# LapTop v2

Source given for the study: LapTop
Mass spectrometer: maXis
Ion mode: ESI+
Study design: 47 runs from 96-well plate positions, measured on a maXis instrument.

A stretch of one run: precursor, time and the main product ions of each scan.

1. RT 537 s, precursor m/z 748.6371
+++ (> 50 %)	226.954 / 461.296 / 709.382 / 710.392 / 711.379 / 744.551 / 745.517 / 745.571
++ (10–50 %)	149.088 / 158.967 / 165.086 / 181.117 / 233.073 / 269.169 / 301.186 / 335.067 / 351.215 / 373.205 / 431.291 / 487.172 / 586.511 / 656.436 / 724.842 / 725.159 / 743.550 / 745.035 / 745.184 / 746.543

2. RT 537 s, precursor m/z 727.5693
+++ (> 50 %)	685.437 / 698.487 / 724.575
++ (10–50 %)	145.048 / 226.952 / 262.252 / 263.256 / 280.260 / 318.930 / 342.295 / 409.235 / 546.527 / 547.515 / 547.542 / 593.448 / 614.410 / 661.945 / 698.993 / 708.598 / 709.490 / 709.561 / 709.578 / 723.583 / 724.834 / 724.965 / 725.013 / 725.492 / 725.565

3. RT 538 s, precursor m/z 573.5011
+++ (> 50 %)	261.148 / 411.367
++ (10–50 %)	109.067 / 121.097 / 135.123 / 142.085 / 142.839 / 145.099 / 147.116 / 171.077 / 184.986 / 192.802 / 200.957 / 262.150 / 262.185 / 263.159 / 290.196 / 317.221 / 319.212 / 331.151 / 394.364 / 411.410 / 412.368 / 425.919 / 429.271 / 570.052 / 570.388 / 570.735

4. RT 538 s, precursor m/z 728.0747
+++ (> 50 %)	262.254 / 698.493 / 698.988 / 726.506
++ (10–50 %)	174.079 / 214.964 / 226.955 / 337.098 / 345.200 / 412.278 / 546.532 / 571.316 / 593.456 / 667.501 / 685.435 / 686.443 / 694.994 / 697.009 / 699.496 / 705.469 / 709.583 / 724.579 / 724.842 / 725.166 / 725.500 / 725.598 / 726.043 / 726.175

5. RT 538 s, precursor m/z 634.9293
+++ (> 50 %)	158.964 / 226.952
++ (10–50 %)	108.855 / 131.019 / 134.055 / 204.184 / 216.913 / 253.130 / 265.969 / 301.017 / 305.081 / 317.135 / 337.111 / 355.229 / 362.928 / 383.225 / 401.257 / 426.942 / 430.908 / 565.470 / 594.458 / 604.900 / 609.075 / 613.056 / 631.490 / 631.598 / 632.494
+ (≤ 10 %)	530.969

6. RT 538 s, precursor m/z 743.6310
+++ (> 50 %)	226.949 / 401.939 / 741.536
++ (10–50 %)	103.959 / 107.969 / 145.068 / 197.979 / 213.253 / 226.992 / 259.148 / 265.961 / 311.295 / 323.335 / 351.245 / 469.929 / 471.300 / 485.288 / 491.304 / 611.914 / 709.046 / 713.002 / 729.369 / 739.481 / 739.549 / 740.537 / 740.585 / 741.183 / 741.614

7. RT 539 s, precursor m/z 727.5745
+++ (> 50 %)	262.248 / 686.446 / 723.996 / 724.839 / 725.171 / 725.502
++ (10–50 %)	226.954 / 263.254 / 417.248 / 546.512 / 547.530 / 571.426 / 661.457 / 685.430 / 698.499 / 698.996 / 699.148 / 702.538 / 705.486 / 705.824 / 706.496 / 709.058 / 709.596 / 713.969 / 723.503 / 723.576 / 724.595 / 725.836

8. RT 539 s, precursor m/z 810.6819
+++ (> 50 %)	226.952 / 265.962 / 430.909 / 469.927 / 576.920 / 728.513 / 807.601 / 808.537 / 808.585
++ (10–50 %)	158.960 / 197.985 / 272.698 / 296.998 / 327.255 / 370.131 / 404.927 / 440.179 / 687.477 / 705.557 / 748.583 / 774.556 / 780.565 / 803.532 / 807.206 / 807.548 / 807.913 / 808.167 / 809.098

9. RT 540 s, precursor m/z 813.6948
+++ (> 50 %)	226.950 / 810.604 / 811.602
++ (10–50 %)	158.963 / 164.918 / 200.947 / 240.167 / 242.927 / 243.135 / 270.985 / 281.210 / 298.158 / 335.183 / 375.175 / 381.184 / 409.035 / 435.241 / 483.291 / 485.276 / 529.376 / 599.509 / 690.013 / 699.476 / 756.563 / 810.080 / 811.699 / 811.953 / 812.056

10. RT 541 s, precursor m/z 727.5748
+++ (> 50 %)	686.440 / 713.732 / 724.504 / 725.168 / 725.496 / 725.829
++ (10–50 %)	262.250 / 307.703 / 361.242 / 362.922 / 365.131 / 416.241 / 420.887 / 430.945 / 432.276 / 443.159 / 443.321 / 445.296 / 591.541 / 609.129 / 692.115 / 705.819 / 714.766 / 720.621 / 723.031 / 723.530 / 724.833 / 725.033

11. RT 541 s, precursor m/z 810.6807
+++ (> 50 %)	129.986 / 200.945 / 226.951 / 265.959
++ (10–50 %)	139.992 / 158.963 / 175.033 / 177.054 / 225.116 / 297.214 / 315.188 / 317.157 / 360.311 / 380.245 / 429.267 / 510.366 / 582.896 / 600.961 / 626.328 / 629.532 / 661.977 / 685.138 / 741.535 / 747.543 / 776.016 / 780.015 / 789.017 / 808.828

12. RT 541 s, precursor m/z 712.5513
+++ (> 50 %)	226.949 / 265.964 / 401.223 / 401.944 / 429.303 / 683.468 / 709.524 / 710.053 / 712.560
++ (10–50 %)	264.133 / 268.163 / 293.182 / 296.988 / 345.263 / 347.188 / 403.204 / 440.958 / 626.055 / 647.288 / 659.258 / 659.355 / 674.437 / 678.979 / 681.458 / 686.492 / 695.210 / 708.459 / 709.999
